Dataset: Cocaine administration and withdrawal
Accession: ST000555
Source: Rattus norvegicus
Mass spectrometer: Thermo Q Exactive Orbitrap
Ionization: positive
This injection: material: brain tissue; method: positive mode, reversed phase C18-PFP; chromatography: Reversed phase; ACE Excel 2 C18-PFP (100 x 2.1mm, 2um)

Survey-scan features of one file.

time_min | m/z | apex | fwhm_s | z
3.70 | 297.2 | 2.9e4 | 2 | -
3.71 | 345.2 | 4.4e4 | 2 | -
3.71 | 346.2 | 3.9e4 | 2 | -
3.71 | 482.4 | 3.6e4 | 1 | -
3.71 | 406.3 | 3.6e4 | 3 | -
3.71 | 276.2 | 3.3e4 | 3 | -
3.71 | 378.0 | 8.9e4 | 2 | 1
3.71 | 377.0 | 8.2e4 | 2 | -
3.71 | 562.4 | 6.6e4 | 3 | -
3.71 | 376.1 | 6.0e4 | 4 | -
3.71 | 361.2 | 5.8e4 | 4 | -
3.71 | 954.6 | 4.5e4 | 4 | -
3.71 | 425.8 | 4.3e4 | 2 | -
3.72 | 916.5 | 1.1e5 | 2 | 1
3.72 | 179.4 | 8.8e4 | 4 | -
3.73 | 185.2 | 1.1e5 | 3 | -
3.73 | 881.0 | 3.5e4 | 4 | -
3.73 | 661.1 | 2.8e4 | 2 | -
3.73 | 250.0 | 2.8e4 | 4 | -
3.74 | 89.3 | 3.6e4 | 14 | -
3.74 | 749.7 | 4.2e4 | 3 | -
3.74 | 375.2 | 3.9e4 | 5 | -
3.74 | 934.3 | 2.7e4 | 4 | -
3.75 | 584.5 | 6.2e4 | 5 | 1
3.75 | 881.7 | 4.4e4 | 4 | 1
3.75 | 438.2 | 4.0e4 | 2 | -
3.75 | 504.3 | 4.0e4 | 3 | 1
3.76 | 436.8 | 7.8e4 | 3 | -
3.76 | 194.1 | 6.2e4 | 6 | -
3.76 | 428.9 | 3.8e4 | 3 | -
3.76 | 909.9 | 2.9e4 | 5 | -
3.76 | 912.5 | 2.7e4 | 4 | 1
3.76 | 899.9 | 6.3e4 | 5 | -
3.76 | 428.3 | 5.8e4 | 2 | -
3.76 | 447.9 | 5.2e4 | 2 | -
3.76 | 584.3 | 3.9e4 | 3 | 1
3.76 | 850.7 | 3.8e4 | 2 | -
3.76 | 903.3 | 3.4e4 | 2 | 1
3.76 | 887.0 | 3.3e4 | 3 | -
3.76 | 887.9 | 3.0e4 | 4 | -
3.76 | 907.5 | 2.9e4 | 3 | -
3.76 | 981.4 | 2.6e4 | 2 | -
3.77 | 896.9 | 1.0e5 | 2 | 1
3.77 | 883.3 | 7.2e4 | 2 | -
3.77 | 889.0 | 5.1e4 | 2 | 1
3.77 | 887.5 | 4.3e4 | 3 | -
3.77 | 437.4 | 4.1e4 | 3 | -
3.77 | 894.5 | 3.6e4 | 4 | -
3.77 | 893.1 | 3.4e4 | 2 | -
3.77 | 927.8 | 3.0e4 | 2 | -
3.78 | 897.4 | 6.6e4 | 3 | -
3.78 | 436.5 | 6.4e4 | 4 | -
3.78 | 899.4 | 6.1e4 | 5 | 1
3.78 | 340.3 | 4.5e4 | 4 | -
3.78 | 894.0 | 4.0e4 | 3 | 1
3.78 | 951.2 | 2.9e4 | 4 | -
3.78 | 929.2 | 2.7e4 | 5 | -
3.78 | 896.5 | 3.6e4 | 3 | -
3.78 | 272.0 | 3.5e4 | 3 | -
3.78 | 890.7 | 3.0e4 | 5 | -
3.78 | 265.1 | 2.7e4 | 4 | -
3.78 | 910.9 | 2.7e4 | 5 | -
3.79 | 165.1 | 9.4e4 | 4 | -
3.79 | 230.1 | 6.0e4 | 4 | -
3.79 | 875.6 | 4.9e4 | 4 | -
3.79 | 995.0 | 3.2e4 | 3 | -
3.79 | 363.1 | 3.0e4 | 3 | 1
3.79 | 131.2 | 2.7e4 | 20 | -
3.79 | 846.9 | 2.7e4 | 5 | -
3.80 | 606.6 | 6.1e4 | 3 | -
3.80 | 228.1 | 6.1e4 | 2 | -
3.80 | 193.2 | 5.8e4 | 4 | -
3.80 | 930.2 | 5.4e4 | 2 | 1
3.80 | 872.5 | 5.3e4 | 6 | 1
3.80 | 956.4 | 3.0e4 | 5 | -
3.80 | 892.7 | 2.8e4 | 2 | -
3.80 | 460.3 | 5.1e4 | 2 | 1
3.80 | 526.3 | 3.5e4 | 2 | -
3.80 | 607.0 | 2.9e4 | 5 | -
3.80 | 939.5 | 2.9e4 | 3 | -
3.81 | 857.6 | 1.2e5 | 3 | 1
3.81 | 779.7 | 9.0e4 | 3 | -
3.81 | 450.3 | 4.6e4 | 3 | -
3.81 | 351.1 | 4.1e4 | 2 | -
3.81 | 886.0 | 3.5e4 | 4 | -
3.81 | 660.0 | 3.1e4 | 3 | -
3.81 | 451.2 | 3.0e4 | 2 | -
3.82 | 714.8 | 9.6e4 | 3 | 1
3.82 | 458.8 | 8.6e4 | 2 | -
3.82 | 317.2 | 6.4e4 | 3 | -
3.82 | 952.7 | 5.3e4 | 3 | 1
3.82 | 316.2 | 4.8e4 | 2 | -
3.82 | 469.9 | 4.6e4 | 1 | 1
3.82 | 216.2 | 3.4e4 | 8 | -
3.82 | 823.6 | 3.1e4 | 1 | -
3.82 | 927.3 | 3.0e4 | 6 | -
3.82 | 888.4 | 2.7e4 | 4 | -
3.82 | 206.1 | 8.2e4 | 3 | -
3.82 | 333.2 | 7.9e4 | 2 | -
3.82 | 189.1 | 4.3e4 | 3 | -
3.82 | 871.4 | 2.8e4 | 1 | -
3.83 | 157.2 | 4.1e4 | 6 | -
3.83 | 725.6 | 3.2e4 | 3 | -
3.84 | 919.2 | 3.2e4 | 3 | 1
3.84 | 406.2 | 3.1e4 | 3 | -
3.85 | 602.0 | 1.2e5 | 2 | -
3.85 | 334.2 | 9.3e4 | 3 | -
3.85 | 352.2 | 7.5e4 | 2 | 1
3.85 | 325.3 | 6.9e4 | 3 | 1
3.85 | 724.9 | 5.4e4 | 4 | 1
3.85 | 634.3 | 4.0e4 | 2 | -
3.85 | 629.1 | 4.0e4 | 2 | -
3.85 | 411.2 | 3.2e4 | 3 | -
3.85 | 414.2 | 3.2e4 | 3 | -
3.85 | 921.8 | 3.1e4 | 3 | -
3.85 | 633.2 | 2.9e4 | 3 | -
3.85 | 324.3 | 1.2e5 | 3 | -
3.85 | 624.9 | 1.0e5 | 3 | -
3.85 | 627.0 | 9.8e4 | 2 | 1
3.85 | 626.0 | 9.2e4 | 3 | -
3.85 | 619.9 | 8.5e4 | 3 | -
3.85 | 402.1 | 7.7e4 | 3 | -
3.85 | 620.8 | 6.4e4 | 3 | -
3.85 | 404.1 | 6.1e4 | 3 | -
3.85 | 403.1 | 6.1e4 | 3 | -
3.85 | 619.2 | 5.2e4 | 3 | -
3.85 | 412.2 | 4.9e4 | 3 | -
3.85 | 621.8 | 4.9e4 | 4 | -
3.85 | 922.5 | 4.6e4 | 3 | 1
3.85 | 656.1 | 4.5e4 | 3 | -
3.85 | 657.2 | 4.1e4 | 3 | 1
3.85 | 482.3 | 3.9e4 | 3 | -
3.85 | 635.1 | 3.3e4 | 2 | -
3.85 | 392.0 | 3.2e4 | 3 | -
3.85 | 952.1 | 3.0e4 | 2 | -
3.85 | 323.4 | 3.0e4 | 3 | -
3.85 | 387.2 | 3.0e4 | 4 | -
3.85 | 419.1 | 3.0e4 | 3 | 1
3.85 | 784.9 | 2.9e4 | 3 | -
3.85 | 433.0 | 2.9e4 | 4 | -
3.85 | 386.1 | 2.8e4 | 3 | -
3.85 | 631.4 | 2.7e4 | 3 | -
3.86 | 401.1 | 8.5e4 | 3 | -
3.86 | 491.9 | 6.4e4 | 2 | -
3.86 | 391.0 | 5.4e4 | 3 | -
3.86 | 410.2 | 4.7e4 | 3 | -
3.86 | 405.2 | 3.7e4 | 3 | -
3.86 | 631.0 | 3.6e4 | 3 | -
3.86 | 473.1 | 3.5e4 | 2 | -
3.86 | 623.9 | 3.3e4 | 3 | -
3.86 | 400.2 | 2.9e4 | 4 | -
3.87 | 472.5 | 4.3e4 | 3 | -
3.87 | 735.4 | 3.0e4 | 4 | -
3.87 | 973.4 | 4.3e4 | 4 | -
3.87 | 222.1 | 4.1e4 | 4 | -
3.88 | 173.0 | 9.4e4 | 74 | -
3.88 | 650.5 | 4.6e4 | 3 | -
3.88 | 190.1 | 3.9e4 | 4 | -
3.88 | 335.2 | 3.5e4 | 6 | -
3.89 | 146.3 | 7.3e4 | 8 | -
3.89 | 94.3 | 2.9e4 | 8 | -
3.89 | 845.8 | 7.8e4 | 3 | 1
3.89 | 164.1 | 6.6e4 | 9 | -
3.89 | 504.4 | 5.1e4 | 1 | -
3.89 | 101.2 | 3.4e4 | 42 | -
3.89 | 849.7 | 3.3e4 | 5 | -
3.90 | 502.9 | 9.0e4 | 2 | -
3.90 | 494.3 | 6.2e4 | 2 | -
3.90 | 968.5 | 3.7e4 | 3 | -
3.91 | 859.7 | 4.0e4 | 2 | -
3.91 | 983.7 | 3.9e4 | 3 | -
3.91 | 964.5 | 3.8e4 | 3 | -
3.91 | 160.2 | 3.8e4 | 47 | -
3.91 | 749.9 | 3.5e4 | 3 | -
3.91 | 935.4 | 3.0e4 | 2 | -
3.91 | 912.0 | 2.8e4 | 3 | -
3.91 | 855.1 | 2.8e4 | 5 | -
3.91 | 887.0 | 2.8e4 | 3 | -
3.91 | 292.9 | 1.1e5 | 2 | -
3.91 | 795.8 | 8.0e4 | 2 | -
3.91 | 306.2 | 8.0e4 | 4 | 1
3.91 | 972.7 | 7.1e4 | 3 | 1
3.91 | 963.8 | 7.0e4 | 3 | 1
3.91 | 159.2 | 5.3e4 | 3 | -
3.91 | 294.2 | 4.8e4 | 3 | -
3.91 | 871.6 | 4.5e4 | 5 | 1
3.91 | 836.4 | 4.1e4 | 5 | -
3.91 | 191.2 | 4.0e4 | 17 | -
3.91 | 966.8 | 3.7e4 | 3 | -
3.91 | 977.6 | 3.6e4 | 3 | -
3.91 | 672.4 | 3.0e4 | 6 | 1
3.91 | 899.3 | 3.0e4 | 6 | -
3.91 | 817.0 | 3.0e4 | 5 | -
3.91 | 978.3 | 2.9e4 | 3 | -
3.91 | 642.1 | 2.9e4 | 5 | -
3.91 | 897.3 | 2.9e4 | 4 | -
3.92 | 975.9 | 6.0e4 | 4 | 1
3.92 | 821.4 | 4.7e4 | 4 | 1
3.92 | 177.1 | 4.6e4 | 14 | -
3.92 | 967.8 | 4.0e4 | 2 | 1
